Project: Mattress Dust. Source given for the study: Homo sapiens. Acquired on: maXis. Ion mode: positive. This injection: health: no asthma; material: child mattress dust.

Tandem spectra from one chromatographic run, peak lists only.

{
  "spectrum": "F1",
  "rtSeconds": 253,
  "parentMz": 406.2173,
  "mz": [406.2179, 404.2215, 189.0460, 133.0839, 403.7101, 177.1116, 227.0535, 245.0692],
  "rel": [1000, 104, 74, 73, 62, 60, 56, 53]
}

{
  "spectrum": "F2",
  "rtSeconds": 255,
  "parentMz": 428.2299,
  "mz": [428.2309, 133.0872, 177.1124, 425.7190, 426.2180, 144.0768, 277.0985, 189.0413, 425.2206, 166.0922],
  "rel": [1000, 85, 64, 51, 45, 39, 37, 31, 30, 27]
}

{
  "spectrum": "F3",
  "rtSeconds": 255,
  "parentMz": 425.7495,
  "mz": [133.0858, 177.1114, 277.0964, 218.0965, 403.2055, 233.0704, 144.0764, 196.0850, 161.0655, 89.0611],
  "rel": [1000, 728, 483, 466, 426, 369, 293, 287, 283, 252]
}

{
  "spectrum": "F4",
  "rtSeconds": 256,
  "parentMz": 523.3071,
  "mz": [523.3066, 472.2623],
  "rel": [1000, 46]
}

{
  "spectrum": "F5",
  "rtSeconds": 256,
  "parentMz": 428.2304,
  "mz": [428.2296, 177.1116, 426.2154, 233.0746, 133.0886, 425.7188, 147.1051, 277.0993, 425.2188],
  "rel": [1000, 57, 54, 54, 39, 35, 33, 30, 26]
}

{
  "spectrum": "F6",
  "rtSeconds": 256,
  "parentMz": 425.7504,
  "mz": [177.1140, 133.0850, 144.0769, 403.2041, 251.0802, 174.0754, 240.1119, 349.1747, 262.1229, 134.0891],
  "rel": [1000, 917, 680, 589, 553, 455, 440, 379, 313, 301]
}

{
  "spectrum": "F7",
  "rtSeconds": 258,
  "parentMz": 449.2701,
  "mz": [449.2702, 447.2369, 447.7404, 133.0852, 233.0691, 177.1109, 166.0885, 144.0767, 189.0389, 218.1005],
  "rel": [1000, 208, 152, 125, 101, 79, 75, 66, 47, 47]
}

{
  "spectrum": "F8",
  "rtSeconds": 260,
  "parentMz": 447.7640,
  "mz": [133.0860, 177.1120, 425.2164, 251.0846, 144.0783, 233.0692, 240.1134, 306.1583, 277.0970, 221.1418],
  "rel": [1000, 738, 634, 607, 530, 467, 420, 375, 369, 357]
}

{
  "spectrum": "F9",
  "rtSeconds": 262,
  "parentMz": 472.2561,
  "mz": [472.2556, 133.0858, 469.2455, 177.1126, 469.7474, 144.0782, 277.0968, 470.2539, 166.0876, 240.1130],
  "rel": [1000, 78, 54, 44, 43, 41, 30, 27, 26, 26]
}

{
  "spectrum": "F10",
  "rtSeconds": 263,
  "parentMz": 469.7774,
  "mz": [133.0876, 177.1091, 144.0769, 166.0894, 447.2331, 221.1345, 207.0538, 188.1047, 251.0850, 233.0708],
  "rel": [1000, 922, 626, 394, 367, 330, 277, 271, 268, 238]
}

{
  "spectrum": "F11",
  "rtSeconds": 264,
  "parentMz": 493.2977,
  "mz": [493.2981, 491.2567, 177.1095, 144.0761, 491.7600, 133.0858, 166.0882],
  "rel": [1000, 201, 155, 133, 125, 99, 70]
}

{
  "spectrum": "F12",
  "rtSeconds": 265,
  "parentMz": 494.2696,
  "mz": [494.2694, 133.0878, 144.0773, 492.2600, 491.7607, 177.1114, 166.0877, 491.2654, 479.2433, 492.7482],
  "rel": [1000, 78, 77, 42, 38, 31, 31, 31, 23, 23]
}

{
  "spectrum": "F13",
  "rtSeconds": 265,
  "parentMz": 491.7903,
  "mz": [177.1107, 144.0749, 133.0849, 166.0885, 221.1440, 233.0735, 188.1042],
  "rel": [1000, 922, 764, 626, 492, 403, 399]
}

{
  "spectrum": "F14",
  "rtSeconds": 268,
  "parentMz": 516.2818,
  "mz": [516.2812, 133.0852, 513.7731, 513.2816, 144.0757, 177.1097, 233.0693, 166.0875, 514.2612],
  "rel": [1000, 60, 55, 49, 42, 36, 33, 31, 29]
}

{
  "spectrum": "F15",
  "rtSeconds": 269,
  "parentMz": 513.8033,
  "mz": [177.1127, 133.0864, 144.0769, 262.1228, 221.1384],
  "rel": [1000, 889, 755, 471, 379]
}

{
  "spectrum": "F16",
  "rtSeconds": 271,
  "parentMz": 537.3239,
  "mz": [537.3234, 535.2841, 133.0858, 535.7912, 144.0754, 166.0894, 177.1145, 221.1383, 233.0674, 196.0917],
  "rel": [1000, 241, 202, 144, 131, 107, 105, 91, 70, 65]
}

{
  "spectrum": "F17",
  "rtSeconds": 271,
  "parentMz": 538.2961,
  "mz": [538.2950, 133.0889, 144.0756, 177.1107, 535.2873],
  "rel": [1000, 71, 61, 61, 41]
}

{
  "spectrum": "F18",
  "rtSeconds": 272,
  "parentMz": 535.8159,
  "mz": [177.1134, 144.0777, 133.0847, 188.1026, 523.2793],
  "rel": [1000, 548, 387, 323, 219]
}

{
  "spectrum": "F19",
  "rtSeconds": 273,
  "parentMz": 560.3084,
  "mz": [560.3074, 177.1125, 133.0826, 557.7950, 144.0799, 479.2393, 166.0881],
  "rel": [1000, 51, 50, 42, 39, 36, 34]
}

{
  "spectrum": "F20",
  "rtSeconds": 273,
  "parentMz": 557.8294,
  "mz": [133.0845, 177.1126, 166.0883, 144.0765, 124.0817],
  "rel": [1000, 756, 615, 544, 388]
}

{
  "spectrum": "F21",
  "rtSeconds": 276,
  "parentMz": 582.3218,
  "mz": [582.3215, 144.0773, 133.0864, 177.1115, 166.0901, 580.3173],
  "rel": [1000, 109, 74, 55, 45, 42]
}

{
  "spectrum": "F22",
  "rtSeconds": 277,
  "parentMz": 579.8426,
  "mz": [144.0737, 177.1127, 133.0848, 178.1158],
  "rel": [1000, 917, 906, 322]
}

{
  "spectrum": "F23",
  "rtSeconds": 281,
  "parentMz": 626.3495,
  "mz": [626.3478, 177.1118, 144.0753, 166.0876, 623.3258, 303.1879],
  "rel": [1000, 109, 77, 70, 55, 55]
}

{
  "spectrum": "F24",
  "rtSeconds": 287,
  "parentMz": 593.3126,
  "mz": [593.3133, 419.2138],
  "rel": [1000, 32]
}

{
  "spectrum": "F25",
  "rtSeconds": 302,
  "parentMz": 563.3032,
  "mz": [563.3032, 375.2044, 177.1112],
  "rel": [1000, 25, 22]
}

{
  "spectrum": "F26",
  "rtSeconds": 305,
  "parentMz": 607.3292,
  "mz": [607.3296, 607.4323],
  "rel": [1000, 28]
}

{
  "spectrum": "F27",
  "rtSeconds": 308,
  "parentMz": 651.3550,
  "mz": [651.3553, 215.1327, 216.1296],
  "rel": [1000, 30, 25]
}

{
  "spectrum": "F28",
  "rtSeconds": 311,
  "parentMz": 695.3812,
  "mz": [695.3815],
  "rel": [1000]
}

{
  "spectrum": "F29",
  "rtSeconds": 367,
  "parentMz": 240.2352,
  "mz": [240.2321, 183.1743, 166.0617, 109.0983, 159.0524, 112.0745, 126.9791, 95.0868],
  "rel": [1000, 160, 75, 53, 46, 40, 36, 31]
}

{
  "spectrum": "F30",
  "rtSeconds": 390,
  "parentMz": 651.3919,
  "mz": [651.3916, 507.2897],
  "rel": [1000, 24]
}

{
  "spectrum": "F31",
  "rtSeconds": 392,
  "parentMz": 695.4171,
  "mz": [695.4216, 171.1381],
  "rel": [1000, 43]
}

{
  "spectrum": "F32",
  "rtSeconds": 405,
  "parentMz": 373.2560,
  "mz": [254.2481, 373.2551, 255.2503],
  "rel": [1000, 159, 158]
}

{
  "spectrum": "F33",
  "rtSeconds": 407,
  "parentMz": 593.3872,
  "mz": [593.3862, 591.3974],
  "rel": [1000, 9]
}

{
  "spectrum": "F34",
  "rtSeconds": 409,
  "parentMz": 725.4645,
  "mz": [725.4628, 437.1925, 438.1949],
  "rel": [1000, 579, 187]
}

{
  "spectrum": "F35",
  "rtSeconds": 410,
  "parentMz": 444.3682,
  "mz": [307.2633, 444.3667, 308.2667, 325.2722, 245.2252, 263.2357, 99.0442, 109.1008, 95.0846, 133.1019],
  "rel": [1000, 525, 194, 189, 130, 123, 116, 70, 62, 58]
}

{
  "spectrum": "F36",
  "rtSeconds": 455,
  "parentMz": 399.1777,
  "mz": [281.2471, 399.1761, 282.2790, 282.2503, 91.0540, 319.2229],
  "rel": [1000, 274, 249, 181, 44, 40]
}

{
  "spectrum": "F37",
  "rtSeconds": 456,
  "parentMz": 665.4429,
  "mz": [665.4429, 177.1188],
  "rel": [1000, 27]
}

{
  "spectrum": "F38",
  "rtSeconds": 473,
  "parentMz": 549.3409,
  "mz": [473.3439, 549.3434, 451.3620, 133.0845, 177.1126, 452.3632, 283.1753, 547.3793, 239.1487, 221.1373],
  "rel": [1000, 346, 141, 130, 119, 108, 64, 61, 54, 44]
}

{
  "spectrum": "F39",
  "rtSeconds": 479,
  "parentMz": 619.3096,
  "mz": [619.3100, 499.3618, 539.3488, 500.3621, 239.0821, 617.3631],
  "rel": [1000, 64, 30, 26, 20, 19]
}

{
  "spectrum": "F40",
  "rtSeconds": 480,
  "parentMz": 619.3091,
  "mz": [619.3097, 499.3583, 500.3637, 539.3450, 177.1125],
  "rel": [1000, 64, 29, 22, 21]
}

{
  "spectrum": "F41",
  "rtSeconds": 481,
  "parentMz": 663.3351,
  "mz": [663.3354, 543.3881, 133.0881, 544.3867, 564.4070, 563.3951],
  "rel": [1000, 48, 24, 20, 16, 15]
}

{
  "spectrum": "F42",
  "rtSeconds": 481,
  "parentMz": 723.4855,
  "mz": [723.4857],
  "rel": [1000]
}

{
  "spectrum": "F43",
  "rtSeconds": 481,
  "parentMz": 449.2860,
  "mz": [449.2859, 283.2629, 401.1645, 377.1944, 284.2629, 337.1641, 419.1684, 199.0979, 156.0748],
  "rel": [1000, 188, 63, 46, 44, 38, 37, 37, 35]
}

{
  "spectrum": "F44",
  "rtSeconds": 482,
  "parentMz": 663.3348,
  "mz": [663.3352, 563.4010, 543.3848, 544.3829],
  "rel": [1000, 47, 45, 19]
}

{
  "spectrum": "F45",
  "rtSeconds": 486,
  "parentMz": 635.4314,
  "mz": [635.4324, 133.0880],
  "rel": [1000, 18]
}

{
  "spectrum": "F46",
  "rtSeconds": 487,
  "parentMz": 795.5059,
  "mz": [795.5056, 227.1976],
  "rel": [1000, 37]
}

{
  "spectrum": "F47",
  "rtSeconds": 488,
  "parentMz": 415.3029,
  "mz": [415.3020, 354.3354, 295.2615, 283.2625, 355.3391, 132.0996, 281.2491, 309.2767, 296.2672, 159.1124],
  "rel": [1000, 133, 41, 33, 32, 28, 25, 24, 22, 20]
}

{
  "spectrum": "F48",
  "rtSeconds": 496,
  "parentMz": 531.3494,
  "mz": [531.3488, 529.3064],
  "rel": [1000, 36]
}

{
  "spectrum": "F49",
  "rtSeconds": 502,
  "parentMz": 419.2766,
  "mz": [419.2763, 297.2778, 298.2797, 293.1382, 155.0672, 171.0633, 127.0370, 417.3725, 299.2873, 142.0590],
  "rel": [1000, 112, 70, 24, 20, 17, 17, 14, 13, 9]
}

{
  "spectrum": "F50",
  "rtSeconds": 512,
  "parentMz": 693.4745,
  "mz": [693.4752, 178.1166],
  "rel": [1000, 14]
}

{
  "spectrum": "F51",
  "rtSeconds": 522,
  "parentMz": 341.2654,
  "mz": [341.2667, 283.2631, 106.0858, 326.3033, 282.2787],
  "rel": [1000, 229, 203, 89, 23]
}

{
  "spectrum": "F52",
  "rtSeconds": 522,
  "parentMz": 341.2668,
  "mz": [341.2665, 283.2619, 106.0866, 326.3063],
  "rel": [1000, 199, 129, 46]
}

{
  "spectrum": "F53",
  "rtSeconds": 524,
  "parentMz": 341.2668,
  "mz": [341.2664, 283.2593, 326.3067, 106.0858, 240.2305],
  "rel": [1000, 47, 35, 25, 19]
}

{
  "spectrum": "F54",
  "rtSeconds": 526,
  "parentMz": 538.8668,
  "mz": [283.2617, 215.1274, 177.1113, 144.0777, 133.0870, 333.1954, 166.0884, 377.2177, 289.1564, 284.2522],
  "rel": [1000, 667, 370, 289, 235, 190, 122, 119, 94, 93]
}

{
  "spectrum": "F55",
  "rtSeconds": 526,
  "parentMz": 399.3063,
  "mz": [399.3076, 309.2777, 297.2785, 310.2861, 283.2590],
  "rel": [1000, 222, 97, 89, 53]
}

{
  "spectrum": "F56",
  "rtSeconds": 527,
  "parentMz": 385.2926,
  "mz": [385.2917, 297.2794, 298.2827, 283.2626],
  "rel": [1000, 339, 78, 27]
}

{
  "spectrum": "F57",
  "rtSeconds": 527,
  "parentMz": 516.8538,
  "mz": [133.0846, 177.1130, 187.1332, 283.2657, 144.0777, 221.1355, 377.2184, 166.0880, 333.1846, 289.1618],
  "rel": [1000, 877, 848, 676, 569, 566, 485, 461, 451, 427]
}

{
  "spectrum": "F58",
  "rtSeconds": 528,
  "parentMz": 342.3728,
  "mz": [342.3723, 106.0849],
  "rel": [1000, 46]
}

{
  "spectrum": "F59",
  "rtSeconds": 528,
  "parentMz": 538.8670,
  "mz": [283.2634, 215.1282, 125.0964, 177.1131, 171.1044],
  "rel": [1000, 752, 31, 24, 21]
}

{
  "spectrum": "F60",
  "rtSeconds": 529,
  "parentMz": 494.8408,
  "mz": [133.0851, 144.0766, 177.1114, 221.1386, 166.0911, 421.2400, 333.1891, 289.1620, 377.2173, 331.1714],
  "rel": [1000, 830, 805, 539, 489, 472, 450, 346, 311, 305]
}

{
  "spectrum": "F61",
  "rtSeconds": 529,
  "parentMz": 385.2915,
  "mz": [385.2921, 297.2777, 298.2826],
  "rel": [1000, 282, 81]
}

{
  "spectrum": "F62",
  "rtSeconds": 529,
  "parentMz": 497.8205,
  "mz": [497.8201, 177.1143, 133.0843, 333.1875, 255.2311, 377.2138, 144.0749],
  "rel": [1000, 174, 162, 115, 94, 79, 79]
}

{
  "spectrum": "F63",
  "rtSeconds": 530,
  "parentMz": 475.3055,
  "mz": [475.3055, 473.3433, 133.0868, 333.1870, 289.1622, 377.2060, 144.0755, 166.0894, 472.8030, 199.0939],
  "rel": [1000, 210, 117, 104, 95, 84, 76, 63, 62, 50]
}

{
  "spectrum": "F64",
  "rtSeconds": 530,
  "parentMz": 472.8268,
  "mz": [471.2350, 177.1125, 133.0852, 144.0765, 429.2830, 166.0896, 377.2179, 221.1387, 385.2594, 437.2393],
  "rel": [1000, 586, 417, 412, 283, 247, 237, 228, 217, 172]
}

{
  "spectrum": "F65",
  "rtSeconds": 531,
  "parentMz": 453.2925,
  "mz": [453.2903, 370.2988, 133.0858, 369.2995, 377.2220, 144.0766, 371.2990, 450.2817],
  "rel": [1000, 163, 135, 109, 108, 103, 65, 63]
}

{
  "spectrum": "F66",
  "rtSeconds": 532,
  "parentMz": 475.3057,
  "mz": [475.3040, 473.3419, 337.1591, 473.2298, 255.2323, 311.2947],
  "rel": [1000, 548, 190, 181, 172, 143]
}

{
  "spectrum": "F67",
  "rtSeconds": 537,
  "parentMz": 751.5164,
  "mz": [751.5161, 177.1102, 283.2625],
  "rel": [1000, 18, 17]
}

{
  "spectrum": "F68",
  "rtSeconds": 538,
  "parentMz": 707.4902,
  "mz": [707.4899, 283.2654],
  "rel": [1000, 14]
}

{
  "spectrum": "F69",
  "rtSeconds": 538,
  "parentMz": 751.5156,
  "mz": [751.5162, 283.2620],
  "rel": [1000, 58]
}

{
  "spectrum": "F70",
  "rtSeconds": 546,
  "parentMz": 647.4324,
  "mz": [647.4311, 527.3940],
  "rel": [1000, 54]
}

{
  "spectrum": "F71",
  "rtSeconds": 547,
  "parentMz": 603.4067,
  "mz": [603.4062, 243.1572, 483.3607, 256.2358, 133.0867, 601.3828],
  "rel": [1000, 70, 62, 47, 41, 41]
}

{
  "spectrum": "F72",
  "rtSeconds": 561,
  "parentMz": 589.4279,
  "mz": [589.4280],
  "rel": [1000]
}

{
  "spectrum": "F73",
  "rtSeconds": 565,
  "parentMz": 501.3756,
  "mz": [501.3736],
  "rel": [1000]
}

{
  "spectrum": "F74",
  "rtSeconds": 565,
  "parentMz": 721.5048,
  "mz": [721.5033],
  "rel": [1000]
}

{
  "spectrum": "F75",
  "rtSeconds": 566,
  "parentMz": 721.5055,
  "mz": [721.5061],
  "rel": [1000]
}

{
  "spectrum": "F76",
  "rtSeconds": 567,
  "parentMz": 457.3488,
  "mz": [457.3481, 352.3548, 311.2994, 353.3591],
  "rel": [1000, 102, 75, 53]
}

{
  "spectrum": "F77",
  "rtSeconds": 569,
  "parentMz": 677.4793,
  "mz": [677.4805, 676.4158, 676.7556],
  "rel": [1000, 27, 24]
}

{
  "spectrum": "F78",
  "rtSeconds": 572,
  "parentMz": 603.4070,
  "mz": [603.4074, 545.4003, 601.3878, 311.2950, 215.1250, 133.0873, 283.2632, 599.8956],
  "rel": [1000, 94, 87, 60, 46, 36, 36, 35]
}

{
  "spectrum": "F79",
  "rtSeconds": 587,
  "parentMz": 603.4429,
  "mz": [603.4413, 600.4067],
  "rel": [1000, 32]
}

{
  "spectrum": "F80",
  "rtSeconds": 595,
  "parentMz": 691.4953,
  "mz": [691.4954, 689.4439],
  "rel": [1000, 18]
}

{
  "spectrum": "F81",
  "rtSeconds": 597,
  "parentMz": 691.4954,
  "mz": [691.4935],
  "rel": [1000]
}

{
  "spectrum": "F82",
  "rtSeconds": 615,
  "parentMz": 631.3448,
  "mz": [631.3457, 511.4009, 629.4352],
  "rel": [1000, 45, 41]
}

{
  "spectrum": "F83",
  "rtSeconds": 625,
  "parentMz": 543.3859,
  "mz": [543.3847, 354.3348, 485.3797, 355.3437, 541.3637, 311.2919],
  "rel": [1000, 185, 72, 63, 43, 41]
}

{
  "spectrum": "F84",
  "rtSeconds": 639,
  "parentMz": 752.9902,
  "mz": [752.9882, 166.0892, 515.3556, 144.0771, 133.0841, 221.1392, 421.2361, 232.1269, 177.1129, 188.0983],
  "rel": [1000, 127, 80, 75, 74, 64, 58, 57, 56, 52]
}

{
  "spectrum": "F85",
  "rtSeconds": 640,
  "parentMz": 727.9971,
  "mz": [133.0860, 177.1107, 144.0755, 232.1285, 166.0912, 188.1033, 221.1405, 419.2289, 421.2398, 336.2712],
  "rel": [1000, 898, 708, 671, 489, 465, 418, 397, 351, 338]
}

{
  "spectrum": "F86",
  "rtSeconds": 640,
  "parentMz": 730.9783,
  "mz": [730.9769, 177.1127, 133.0862, 144.0764, 333.1914, 314.2361, 188.1010, 166.0922, 463.2563, 117.0901],
  "rel": [1000, 115, 86, 83, 56, 54, 54, 44, 38, 35]
}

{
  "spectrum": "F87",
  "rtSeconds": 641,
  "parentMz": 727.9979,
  "mz": [133.0865, 177.1116, 166.0897, 144.0761, 421.2428, 375.1911, 232.1258, 117.0898, 221.1375, 333.1868],
  "rel": [1000, 880, 774, 485, 409, 316, 281, 255, 240, 228]
}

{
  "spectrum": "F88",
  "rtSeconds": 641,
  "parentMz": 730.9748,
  "mz": [730.9772, 133.0849, 144.0770, 177.1150, 188.0987, 221.1391, 421.2389, 727.9957, 729.0009, 166.0884],
  "rel": [1000, 95, 90, 83, 66, 46, 45, 42, 41, 38]
}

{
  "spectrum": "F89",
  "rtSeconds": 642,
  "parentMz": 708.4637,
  "mz": [708.4619, 133.0856, 166.0916, 177.1093, 421.2357, 377.2105, 188.1008, 333.1930, 413.2810, 457.3050],
  "rel": [1000, 82, 74, 73, 62, 51, 41, 40, 32, 32]
}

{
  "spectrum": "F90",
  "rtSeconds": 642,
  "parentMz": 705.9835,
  "mz": [144.0782, 133.0858, 177.1126, 377.2203, 221.1376, 166.0902, 188.1034, 102.0634, 265.1631, 124.0778],
  "rel": [1000, 763, 615, 574, 435, 399, 399, 322, 310, 256]
}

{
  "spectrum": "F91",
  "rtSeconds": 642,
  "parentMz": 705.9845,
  "mz": [133.0866, 144.0775, 210.1159, 166.0900, 333.1872, 177.1129, 221.1383, 188.1016, 377.2144, 421.2405],
  "rel": [1000, 433, 303, 293, 231, 223, 216, 210, 190, 190]
}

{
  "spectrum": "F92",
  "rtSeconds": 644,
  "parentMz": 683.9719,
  "mz": [177.1122, 133.0867, 144.0769, 166.0907, 421.2468, 232.1295, 289.1647, 377.2126, 188.1003, 221.1332],
  "rel": [1000, 835, 620, 477, 333, 307, 302, 280, 259, 257]
}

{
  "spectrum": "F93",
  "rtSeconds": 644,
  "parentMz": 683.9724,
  "mz": [177.1100, 144.0765, 133.0873, 166.0899, 377.2155, 333.1937, 188.1024, 102.0682, 232.1327, 146.0940],
  "rel": [1000, 917, 826, 762, 647, 338, 308, 300, 268, 267]
}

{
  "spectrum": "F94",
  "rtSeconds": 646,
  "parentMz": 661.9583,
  "mz": [133.0855, 177.1110, 659.4649, 166.0890, 144.0768, 188.1029, 377.2148, 421.2396, 463.2480, 145.0773],
  "rel": [1000, 768, 710, 634, 533, 300, 231, 222, 207, 178]
}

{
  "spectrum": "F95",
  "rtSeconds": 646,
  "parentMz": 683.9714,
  "mz": [177.1095, 144.0764, 133.0842, 188.1055, 333.1853, 377.2185, 232.1250, 210.1148, 117.0908],
  "rel": [1000, 889, 608, 437, 345, 327, 276, 272, 236]
}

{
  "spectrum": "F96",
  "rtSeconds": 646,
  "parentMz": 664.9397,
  "mz": [664.9381, 133.0874, 177.1114, 144.0761, 221.1389, 188.1033, 377.2178, 166.0933, 333.1860, 210.1141],
  "rel": [1000, 99, 86, 51, 44, 37, 36, 33, 29, 28]
}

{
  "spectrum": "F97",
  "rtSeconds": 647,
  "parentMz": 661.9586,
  "mz": [659.4666, 177.1122, 133.0844, 166.0904, 144.0773, 377.2101, 333.1849, 102.0660, 210.1170, 188.1055],
  "rel": [1000, 353, 253, 135, 129, 94, 84, 81, 79, 78]
}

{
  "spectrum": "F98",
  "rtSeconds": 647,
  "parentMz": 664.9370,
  "mz": [664.9377, 661.4750, 144.0771, 133.0874, 221.1390, 333.1790, 177.1124],
  "rel": [1000, 127, 76, 73, 53, 51, 41]
}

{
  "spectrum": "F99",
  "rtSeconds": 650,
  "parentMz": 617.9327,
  "mz": [615.4434, 177.1119, 133.0863, 166.0896, 188.1005, 144.0768, 613.3367, 221.1361, 375.1909, 421.2398],
  "rel": [1000, 240, 200, 124, 110, 101, 69, 68, 62, 59]
}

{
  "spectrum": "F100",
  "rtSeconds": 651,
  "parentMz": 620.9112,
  "mz": [620.9112, 177.1129, 133.0864, 166.0902, 221.1391, 617.4481, 144.0775, 333.1883, 613.3507, 377.2202],
  "rel": [1000, 94, 67, 51, 50, 41, 34, 30, 30, 29]
}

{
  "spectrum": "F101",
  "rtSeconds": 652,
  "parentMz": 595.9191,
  "mz": [177.1129, 133.0862, 144.0760, 377.2139, 333.1880, 166.0901, 421.2393, 188.1027, 311.2939, 199.1311],
  "rel": [1000, 836, 717, 327, 326, 308, 255, 245, 236, 213]
}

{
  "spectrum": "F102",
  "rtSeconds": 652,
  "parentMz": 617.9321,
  "mz": [615.4416, 133.0845, 177.1124, 144.0777, 333.1823, 377.2162, 166.0884, 499.3740],
  "rel": [1000, 440, 356, 263, 190, 190, 182, 182]
}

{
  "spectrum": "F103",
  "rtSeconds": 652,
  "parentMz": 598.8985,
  "mz": [598.8979, 133.0857, 144.0753, 166.0901, 177.1099, 134.0921],
  "rel": [1000, 98, 57, 51, 51, 32]
}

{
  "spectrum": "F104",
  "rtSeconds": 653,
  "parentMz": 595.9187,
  "mz": [133.0857, 144.0767, 177.1098, 102.0684, 131.0708, 377.2114, 221.1400, 166.0870, 331.1715],
  "rel": [1000, 909, 433, 412, 348, 345, 337, 323, 281]
}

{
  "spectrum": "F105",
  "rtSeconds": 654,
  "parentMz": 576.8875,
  "mz": [576.8843, 166.0896, 199.1681, 333.1934, 177.1129, 569.3120, 421.2421, 144.0761],
  "rel": [1000, 101, 65, 64, 63, 56, 53, 52]
}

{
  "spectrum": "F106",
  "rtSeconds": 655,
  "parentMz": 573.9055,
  "mz": [571.4146, 133.0869, 144.0784, 188.1015, 177.1115, 569.3197, 377.2159, 166.0898, 421.2422, 221.1411],
  "rel": [1000, 789, 425, 388, 336, 328, 324, 296, 253, 244]
}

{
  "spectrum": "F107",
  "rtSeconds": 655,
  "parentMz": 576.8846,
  "mz": [576.8845, 574.3646, 177.1126, 333.1867, 133.0857, 166.0888],
  "rel": [1000, 158, 115, 104, 98, 98]
}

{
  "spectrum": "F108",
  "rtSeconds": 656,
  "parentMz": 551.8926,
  "mz": [133.0863, 144.0766, 377.2159, 221.1408, 421.2358, 177.1116, 155.0985, 525.2884],
  "rel": [1000, 825, 727, 657, 633, 625, 539, 531]
}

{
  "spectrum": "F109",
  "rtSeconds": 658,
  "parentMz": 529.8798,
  "mz": [527.3865, 133.0876, 177.1116, 525.2916, 144.0764, 333.1816, 377.2158, 166.0863, 526.2936],
  "rel": [1000, 566, 508, 442, 421, 383, 333, 317, 284]
}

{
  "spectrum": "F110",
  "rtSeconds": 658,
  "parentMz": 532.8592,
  "mz": [532.8579, 144.0763, 463.2520, 177.1092, 525.2850, 289.1604],
  "rel": [1000, 94, 90, 89, 89, 87]
}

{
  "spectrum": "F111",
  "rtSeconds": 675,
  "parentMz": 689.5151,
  "mz": [689.5159, 687.5010],
  "rel": [1000, 360]
}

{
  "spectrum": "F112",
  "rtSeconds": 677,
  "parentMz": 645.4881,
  "mz": [645.4901, 643.4566],
  "rel": [1000, 41]
}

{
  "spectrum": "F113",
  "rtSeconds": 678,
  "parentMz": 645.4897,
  "mz": [645.4907, 643.4704],
  "rel": [1000, 145]
}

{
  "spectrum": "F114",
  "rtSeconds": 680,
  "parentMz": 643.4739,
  "mz": [643.4745, 133.0849, 227.1996, 229.2119],
  "rel": [1000, 52, 45, 29]
}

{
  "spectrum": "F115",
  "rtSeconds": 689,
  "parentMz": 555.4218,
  "mz": [555.4225, 228.2044, 227.1926, 185.1577, 355.2508, 553.3995],
  "rel": [1000, 16, 9, 6, 6, 6]
}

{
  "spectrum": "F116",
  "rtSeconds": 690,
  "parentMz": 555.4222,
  "mz": [555.4213, 185.1530, 229.2000, 199.1695, 553.8948],
  "rel": [1000, 56, 18, 16, 12]
}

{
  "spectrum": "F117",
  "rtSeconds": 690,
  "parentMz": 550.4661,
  "mz": [227.1998, 228.2038, 171.1384],
  "rel": [1000, 217, 138]
}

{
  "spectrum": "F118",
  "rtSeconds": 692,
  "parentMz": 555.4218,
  "mz": [555.4213, 185.1550, 263.2371, 553.3930, 250.2523],
  "rel": [1000, 102, 88, 52, 51]
}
